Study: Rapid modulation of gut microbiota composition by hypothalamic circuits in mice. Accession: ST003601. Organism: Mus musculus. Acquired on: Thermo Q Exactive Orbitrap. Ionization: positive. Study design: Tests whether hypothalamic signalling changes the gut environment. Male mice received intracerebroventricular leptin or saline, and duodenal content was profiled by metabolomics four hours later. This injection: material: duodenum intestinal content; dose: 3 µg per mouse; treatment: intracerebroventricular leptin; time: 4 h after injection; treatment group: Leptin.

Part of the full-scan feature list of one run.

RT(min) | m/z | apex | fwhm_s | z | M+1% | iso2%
7.10 | 127.0502 | 7.8e4 | 65 | - | - | -
7.10 | 172.1079 | 5.1e4 | 26 | - | - | -
7.15 | 102.0913 | 1.9e6 | 66 | - | - | -
7.15 | 130.1590 | 1.5e6 | 65 | 1 | 11 | -
7.15 | 60.0447 | 1.0e6 | 75 | - | - | -
7.15 | 558.2335 | 1.0e6 | 13 | - | - | -
7.15 | 203.1389 | 9.0e5 | 23 | - | - | -
7.15 | 99.0804 | 6.0e5 | 10 | - | - | -
7.15 | 549.3195 | 5.9e5 | 13 | - | - | -
7.15 | 785.5798 | 5.8e5 | 10 | - | - | -
7.15 | 70.0651 | 3.5e5 | 13 | - | - | -
7.15 | 102.0549 | 3.4e5 | 91 | - | - | -
7.15 | 173.0920 | 3.1e5 | 23 | - | - | -
7.15 | 117.1039 | 3.0e5 | 16 | - | - | -
7.15 | 432.2084 | 2.7e5 | 13 | - | - | -
7.15 | 302.1958 | 2.6e5 | 29 | - | - | -
7.15 | 288.1550 | 2.4e5 | 16 | - | - | -
7.15 | 167.1541 | 2.4e5 | 23 | - | - | -
7.15 | 428.2501 | 1.9e5 | 13 | - | - | -
7.15 | 287.1961 | 1.6e5 | 13 | - | - | -
7.15 | 386.2029 | 1.4e5 | 13 | - | - | -
7.15 | 185.1648 | 1.2e5 | 26 | - | - | -
7.15 | 532.2933 | 1.1e5 | 16 | - | - | -
7.15 | 213.1595 | 1.0e5 | 29 | - | - | -
7.15 | 357.3552 | 9.9e4 | 366 | - | - | -
7.15 | 195.0876 | 9.4e4 | 62 | - | - | -
7.15 | 117.0739 | 8.1e4 | 68 | - | - | -
7.15 | 111.0202 | 6.6e4 | 26 | - | - | -
7.15 | 167.1178 | 6.2e4 | 52 | - | - | -
7.15 | 181.0719 | 6.1e4 | 160 | - | - | -
7.15 | 401.2742 | 5.8e4 | 16 | - | - | -
7.15 | 131.0815 | 5.4e4 | 19 | - | - | -
7.15 | 175.1077 | 5.0e4 | 39 | - | - | -
7.15 | 370.3550 | 4.6e4 | 59 | - | - | -
7.21 | 144.1018 | 1.6e6 | 13 | - | - | -
7.21 | 376.2254 | 1.3e6 | 16 | 1 | 17 | -
7.21 | 210.1487 | 1.1e6 | 10 | - | - | -
7.21 | 202.1437 | 1.0e6 | 13 | - | - | -
7.21 | 83.0803 | 5.7e5 | 29 | - | - | -
7.21 | 429.3068 | 4.7e5 | 29 | - | - | -
